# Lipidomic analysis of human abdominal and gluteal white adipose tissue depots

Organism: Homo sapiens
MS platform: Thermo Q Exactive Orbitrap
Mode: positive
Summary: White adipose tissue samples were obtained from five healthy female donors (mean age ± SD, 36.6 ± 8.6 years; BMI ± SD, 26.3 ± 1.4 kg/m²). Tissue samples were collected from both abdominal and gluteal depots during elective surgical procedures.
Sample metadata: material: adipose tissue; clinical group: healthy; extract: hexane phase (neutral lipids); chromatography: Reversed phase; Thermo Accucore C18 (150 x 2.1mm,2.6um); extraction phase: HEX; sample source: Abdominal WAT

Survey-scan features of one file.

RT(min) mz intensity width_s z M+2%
4.95 408.309 1.7e5 102 1 -
4.95 580.416 7.3e4 48 - -
4.95 749.039 7.2e4 72 - -
4.95 372.066 6.4e4 112 - -
4.95 420.296 6.2e4 27 - -
4.95 482.856 6.1e4 32 - -
4.95 304.155 5.1e4 24 - -
4.99 340.285 5.0e5 13 2 -
4.99 682.498 4.4e5 73 - -
4.99 548.394 1.8e5 54 3 -
4.99 813.574 1.4e5 91 2 -
4.99 679.562 1.2e5 11 - -
4.99 656.531 1.1e5 113 - -
4.99 316.155 4.7e4 35 - -
5.04 788.610 1.4e5 83 - -
5.04 792.564 1.1e5 67 - -
5.08 533.719 2.2e5 67 - -
5.08 660.987 1.7e5 65 - -
5.08 832.636 1.3e5 107 1 -
5.08 744.584 1.3e5 115 1 -
5.08 412.415 1.0e5 27 - -
5.08 414.868 9.0e4 534 - -
5.08 422.385 8.5e4 99 - -
5.08 466.411 7.9e4 69 - -
5.08 440.447 6.6e4 14 - -
5.08 505.036 6.6e4 51 - -
5.08 398.215 6.0e4 86 - -
5.08 377.269 5.6e4 27 - -
5.13 409.343 1.5e6 11 1 -
5.13 628.195 1.5e6 14 1 37
5.13 593.945 1.4e6 73 1 -
5.13 431.325 7.4e5 11 1 -
5.13 748.036 4.7e5 75 2 -
5.13 340.394 4.6e5 115 1 -
5.13 454.401 4.0e5 11 - -
5.13 769.548 3.4e5 75 2 -
5.13 424.415 2.3e5 11 - -
5.13 638.974 1.8e5 65 - -
5.13 550.921 1.3e5 65 - -
5.13 395.389 1.2e5 24 - -
5.13 700.558 1.1e5 113 - -
5.13 414.183 1.1e5 517 - -
5.13 304.896 7.4e4 331 - -
5.13 444.442 7.1e4 21 - -
5.13 460.293 6.6e4 29 - -
5.13 374.063 6.1e4 136 - -
5.13 288.254 5.9e4 141 - -
5.13 400.254 5.8e4 13 - -
5.17 725.521 7.6e5 75 1 -
5.17 454.462 6.3e5 14 1 -
5.17 512.449 2.0e5 14 - -
5.17 1080.799 2.0e5 65 - -
5.17 317.305 1.5e5 35 - -
5.17 492.885 9.2e4 451 - -
5.17 408.286 7.6e4 112 - -
5.17 339.289 6.5e4 102 - -
5.17 410.276 6.4e4 24 - -
5.22 703.508 1.0e6 78 - -
5.22 378.358 1.1e5 43 - -
5.22 281.174 5.8e4 27 - -
5.22 351.329 4.5e4 14 - -
5.26 681.495 1.3e6 70 2 -
5.26 594.446 6.1e5 73 - -
5.26 572.934 1.6e5 59 - -
5.26 705.013 1.2e5 81 - -
5.31 659.482 1.5e6 78 2 -
5.31 572.433 5.4e5 73 - -
5.31 399.290 2.8e5 8 - -
5.31 346.881 9.5e4 448 - -
5.31 427.847 5.2e4 22 - -
5.35 549.918 1.3e6 67 - -
5.35 637.971 1.3e6 75 - -
5.35 310.311 4.4e5 14 - -
5.35 966.631 2.8e5 11 - -
5.35 512.468 2.2e5 11 - -
5.35 528.908 1.1e5 67 - -
5.35 598.506 1.1e5 16 - -
5.35 429.264 6.5e4 22 - -
5.40 328.321 5.9e5 14 1 -
5.40 463.319 4.7e5 11 - -
5.40 423.329 3.4e5 22 - -
5.40 675.517 7.0e4 27 - -
5.40 479.335 6.8e4 54 - -
5.40 353.342 6.5e4 35 - -
5.40 322.272 6.2e4 51 - -
5.40 513.419 5.9e4 16 - -
5.40 674.412 5.8e4 139 - -
5.44 379.253 2.2e5 411 - -
5.44 993.750 1.7e5 57 1 -
5.44 524.453 1.3e5 94 - -
5.44 568.479 1.1e5 73 - -
5.44 518.406 8.0e4 81 - -
5.44 391.830 8.0e4 366 - -
5.44 392.835 6.7e4 22 - -
5.44 363.311 5.4e4 19 - -
5.49 955.592 1.5e6 11 1 -
5.49 978.667 8.5e5 8 1 -
5.49 505.892 7.7e5 59 2 -
5.49 905.697 2.3e5 59 - -
5.49 373.900 9.8e4 451 - -
5.49 499.080 7.4e4 449 - -
5.53 279.159 1.5e6 38 1 -
5.53 483.377 1.1e6 59 2 -
5.53 422.327 1.1e6 35 - -
5.53 803.544 8.9e5 11 1 11
5.53 454.293 7.0e5 30 1 -
5.53 450.358 3.4e5 59 1 -
5.53 798.592 2.1e5 11 - -
5.53 845.613 1.6e5 22 - -
5.53 261.149 1.6e5 27 - -
5.53 1124.825 1.5e5 65 1 -
5.53 473.325 1.3e5 30 - -
5.53 480.369 1.1e5 75 - -
5.53 1168.852 1.0e5 67 1 -
5.53 688.499 9.0e4 38 - -
5.53 510.391 7.6e4 238 - -
5.53 363.871 6.6e4 27 - -
5.53 509.875 5.4e4 59 - -
5.58 948.720 3.7e5 59 1 -
5.58 352.246 2.1e5 267 - -
5.58 481.255 1.9e5 11 - -
5.58 840.656 1.9e5 19 1 -
5.58 480.427 1.8e5 70 - -
5.58 1081.802 1.2e5 65 - -
5.58 257.100 1.1e5 179 - -
5.58 365.278 8.0e4 30 - -
5.58 530.406 8.0e4 230 - -
5.58 490.375 7.2e4 105 - -
5.63 510.453 8.7e5 11 1 -
5.63 288.922 5.4e5 792 - -
5.63 816.641 5.4e5 57 1 13
5.63 904.694 4.2e5 59 - -
5.63 370.332 1.3e5 16 - -
5.63 391.264 1.1e5 27 - -
5.63 906.701 8.9e4 48 - -
5.63 507.367 8.1e4 97 - -
5.63 313.237 6.7e4 27 - -
5.63 285.206 6.4e4 27 - -
5.63 300.217 5.7e4 24 - -
5.63 330.264 5.5e4 51 - -
5.63 316.155 5.1e4 35 - -
5.67 860.668 5.6e5 56 1 16
5.67 461.364 5.5e5 62 2 -
5.67 528.407 4.3e5 67 - -
5.67 992.746 3.4e5 62 - -
5.67 1036.773 2.6e5 59 1 -
5.67 436.400 2.2e5 27 - -
5.67 424.898 1.5e5 504 - -
5.67 479.179 9.3e4 65 - -
5.67 432.332 7.7e4 30 - -
5.71 402.358 1.6e6 11 1 -
5.71 259.191 1.5e6 11 - -
5.71 505.390 1.4e6 65 - -
5.71 783.575 1.0e6 11 1 -
5.71 430.390 5.1e5 11 - -
5.71 301.238 3.9e5 11 - -
5.71 259.154 3.8e5 504 - -
5.71 451.319 1.3e5 13 - -
5.71 375.844 8.9e4 299 - -
5.71 774.622 7.7e4 48 - -
5.71 492.365 7.4e4 13 - -
5.71 322.186 6.9e4 304 - -
5.71 408.286 5.9e4 11 - -
5.76 482.856 5.3e4 32 - -
5.80 478.179 2.3e5 57 - -
5.80 411.119 7.1e4 46 - -
5.80 480.176 6.0e4 22 - -
5.85 772.615 5.2e5 56 1 -
5.85 829.617 2.9e5 24 1 -
5.85 824.662 2.5e5 24 1 -
5.85 484.381 2.3e5 59 - -
5.85 298.311 2.2e5 21 - -
5.85 392.374 2.1e5 16 - -
5.85 375.347 1.3e5 40 - -
5.85 386.400 1.2e5 43 - -
5.85 405.300 1.1e5 46 - -
5.85 474.380 1.1e5 75 - -
5.85 427.283 8.9e4 37 - -
5.85 852.693 8.1e4 16 - -
5.89 932.626 4.3e5 13 - -
5.94 372.328 1.0e6 8 1 -
5.94 728.589 5.0e5 54 1 13
5.94 419.332 1.8e5 19 - -
5.94 342.374 7.4e4 504 - -
5.94 790.590 5.4e4 29 - -
5.98 948.656 6.1e5 8 - -
5.98 640.536 4.0e5 56 1 -
5.98 490.345 1.4e5 48 - -
5.98 331.321 1.3e5 19 - -
5.98 564.359 5.3e4 48 - -
5.98 641.838 5.1e4 37 - -
5.98 311.257 4.8e4 27 - -
5.98 356.389 4.5e4 24 - -
6.02 459.303 1.0e6 59 1 -
6.02 338.342 7.2e5 11 1 -
6.02 519.360 1.6e5 54 - -
6.02 271.227 8.7e4 534 - -
6.02 513.890 5.9e4 29 - -
6.02 374.063 5.7e4 67 - -
6.02 252.050 5.4e4 35 - -
6.07 702.214 1.4e6 13 1 54
6.07 481.285 6.1e5 45 1 -
6.07 684.563 4.9e5 54 1 -
6.07 497.259 1.8e5 35 - -
6.07 334.876 1.1e5 440 - -
6.07 538.146 8.2e4 54 - -
6.07 294.207 5.6e4 56 - -
6.07 522.312 5.2e4 16 - -
6.11 340.321 1.8e5 11 - -
6.11 354.337 1.4e5 11 - -
6.11 364.358 1.4e5 24 - -
6.16 457.272 5.1e5 48 1 -
6.16 454.462 8.9e4 40 - -
6.20 464.374 1.4e6 53 1 -
6.20 615.488 7.9e4 285 - -
6.20 437.436 6.7e4 22 - -
6.20 482.325 5.3e4 38 - -
6.20 513.096 5.0e4 27 - -
6.25 751.620 8.0e5 22 1 13
6.25 354.301 4.6e5 14 2 -
6.25 707.594 1.6e5 11 - -
6.25 337.235 6.5e4 43 - -
6.29 596.510 3.8e5 53 1 -
6.29 801.553 3.4e5 13 - -
6.29 822.482 2.1e5 11 - -
6.29 518.406 5.8e4 24 - -
6.29 527.368 5.3e4 27 - -
6.34 565.405 8.4e5 11 - -
6.34 384.347 7.9e4 24 - -
6.34 659.514 5.7e4 69 - -
6.38 432.300 5.2e5 11 - -
6.38 324.326 1.5e5 67 - -
6.38 656.509 9.8e4 24 - -
6.38 546.437 8.4e4 56 - -
6.38 293.174 7.5e4 93 - -
6.38 557.346 6.4e4 27 - -
6.38 315.253 6.3e4 323 - -
6.38 661.466 6.1e4 24 - -
6.38 398.215 4.8e4 27 - -
6.43 552.484 3.6e5 53 1 -
6.43 492.365 5.8e4 45 - -
6.47 525.311 1.5e6 11 - -
6.47 423.327 3.2e5 11 - -
6.47 326.342 3.2e5 61 1 -
6.47 551.393 1.1e5 19 - -
6.47 580.417 6.1e4 138 - -
6.47 429.123 5.2e4 40 - -
6.52 450.337 8.2e5 11 1 -
6.52 472.319 4.9e5 11 1 -
6.52 294.241 1.1e5 75 - -
6.52 322.272 7.7e4 66 - -
6.52 399.348 7.0e4 45 - -
6.56 321.241 5.9e4 45 - -
6.56 721.488 5.6e4 16 - -
6.56 274.274 5.4e4 50 - -
6.60 554.442 5.5e5 11 1 -
6.60 508.458 3.3e5 53 1 -
6.60 496.473 1.9e5 13 - -
6.60 422.342 1.2e5 19 - -
6.60 454.866 7.3e4 280 - -
6.60 431.317 6.5e4 19 - -
6.60 265.180 6.2e4 101 - -
6.60 561.111 5.8e4 43 - -
6.60 460.293 5.2e4 45 - -
6.60 536.389 4.6e4 40 - -
6.65 518.347 3.7e5 11 - -
6.65 513.390 2.5e5 11 - -
6.65 447.384 1.7e5 11 - -
6.65 518.433 1.6e5 37 - -
6.65 365.278 1.0e5 64 - -
6.65 288.254 5.7e4 245 - -
6.69 490.402 3.4e5 35 - -
6.69 266.173 2.3e5 67 - -
6.69 503.414 8.9e4 35 - -
6.69 407.314 8.7e4 56 - -
6.69 412.379 6.7e4 27 - -
6.69 850.786 5.6e4 37 - -
6.74 565.406 2.1e5 13 - -
6.74 328.257 1.6e5 37 - -
6.74 411.120 7.9e4 258 - -
6.74 511.324 7.8e4 29 - -
6.74 989.764 7.8e4 13 - -
6.74 453.166 6.5e4 37 - -
6.74 265.217 5.5e4 40 - -
6.74 300.217 5.4e4 40 - -
6.74 398.174 4.7e4 59 - -
6.78 338.342 8.2e5 13 1 -
6.78 360.325 2.0e5 13 - -
6.78 659.288 1.2e5 61 - -
6.78 465.319 6.4e4 40 - -
6.78 446.889 5.2e4 56 - -
6.78 386.879 5.1e4 35 - -
6.83 479.393 3.7e5 56 - -
6.83 471.288 3.2e5 32 1 -
6.83 502.411 2.8e5 40 - -
6.83 460.364 1.0e5 64 - -
6.83 400.416 1.0e5 27 - -
6.83 358.854 1.0e5 350 - -
6.83 966.798 9.5e4 37 1 -
6.83 426.842 8.6e4 342 - -
6.83 341.305 8.2e4 430 - -
6.83 252.157 5.9e4 35 - -
6.83 490.871 5.2e4 53 - -
6.83 318.891 4.9e4 24 - -
6.87 552.198 1.1e6 32 1 33
6.87 509.325 9.4e5 37 1 -
6.87 327.253 7.4e5 40 - -
6.87 446.316 2.5e5 11 - -
6.87 561.339 9.6e4 32 - -
6.87 426.395 7.9e4 45 - -
6.87 328.920 4.4e4 24 - -
6.91 371.102 1.4e5 37 - -
6.91 307.857 1.0e5 443 - -
6.91 508.368 8.7e4 48 - -
6.91 253.180 7.9e4 256 - -
6.91 447.404 6.2e4 16 - -
6.91 560.452 6.0e4 16 - -
6.91 475.310 4.7e4 24 - -
6.96 464.432 3.3e5 51 1 -
6.96 612.165 1.3e5 27 1 40
6.96 522.854 5.8e4 264 - -
6.96 504.321 5.7e4 48 - -
6.96 293.210 5.1e4 53 - -
7.00 776.233 1.3e6 13 1 59
7.00 971.753 1.6e5 40 1 -
7.00 530.442 1.6e5 56 1 -
7.00 467.314 1.4e5 29 - -
7.00 949.769 7.1e4 21 - -
7.00 527.370 6.6e4 35 - -
7.00 638.310 4.6e4 42 - -
7.05 445.332 1.9e5 29 - -
7.05 964.782 1.1e5 24 1 -
7.05 255.232 6.3e4 285 - -
7.05 439.872 5.8e4 67 - -
7.05 398.215 5.0e4 40 - -
7.05 430.854 5.0e4 13 - -
7.05 521.850 5.0e4 37 - -
7.05 316.155 4.9e4 24 - -
7.05 623.955 4.7e4 29 - -
7.05 563.822 4.7e4 19 - -
7.09 697.477 4.7e5 8 - -
7.09 710.491 3.6e5 11 - -
7.09 687.415 3.2e5 11 - -
7.09 340.358 1.9e5 72 - -
7.09 368.883 1.4e5 310 - -
7.09 969.738 1.1e5 21 1 -
7.09 674.412 7.3e4 288 - -
7.09 564.361 7.0e4 35 - -
7.09 363.172 7.0e4 280 - -
7.09 285.206 5.8e4 61 - -
7.09 558.473 5.4e4 13 - -
7.09 429.123 5.0e4 19 - -
7.14 420.405 3.5e5 45 1 -
7.14 568.458 2.9e5 11 - -
7.14 403.378 1.1e5 48 - -
7.14 400.416 6.7e4 19 - -
7.14 363.311 6.0e4 61 - -
7.14 494.830 5.9e4 75 - -
7.14 363.253 5.6e4 50 - -
7.14 280.838 5.5e4 32 - -
7.18 453.344 6.0e4 83 - -
7.18 330.264 4.9e4 32 - -
7.22 478.390 1.1e6 56 - -
7.22 469.357 1.2e5 16 - -
7.22 396.368 1.1e5 307 - -
7.22 492.367 1.1e5 45 - -
7.22 447.374 1.1e5 24 - -
7.22 385.873 9.6e4 350 - -
7.27 510.356 3.4e5 24 1 -
7.27 374.342 2.1e5 11 - -
7.27 476.308 7.3e4 403 - -
7.27 864.764 6.1e4 96 - -
7.27 529.388 5.7e4 16 - -
7.27 294.207 5.0e4 61 - -
7.27 312.253 4.3e4 45 - -
7.27 506.394 4.3e4 16 - -
7.31 537.314 1.1e6 13 1 -
7.31 582.371 8.1e5 11 1 -
7.31 554.340 5.2e5 8 - -
7.31 559.295 4.0e5 11 - -
7.31 666.429 2.6e5 8 - -
7.31 306.852 1.8e5 569 - -
7.31 482.422 1.8e5 13 - -
7.31 289.180 1.4e5 37 - -
7.31 447.306 5.5e4 13 - -
7.36 915.669 1.2e6 19 1 21
7.36 366.373 4.4e5 11 - -
7.36 469.295 1.6e5 27 1 -
7.36 860.599 1.4e5 160 1 -
7.36 536.433 1.1e5 34 - -
7.36 931.643 1.0e5 13 - -
7.36 769.548 6.2e4 32 - -
7.40 859.607 2.3e5 21 - -
7.40 376.379 1.4e5 40 - -
7.40 359.352 1.4e5 45 - -
7.40 381.334 9.0e4 19 - -
7.40 829.545 6.7e4 11 - -
7.45 414.431 3.0e5 27 1 -
7.45 514.877 6.9e4 269 - -
7.45 601.942 6.1e4 50 - -
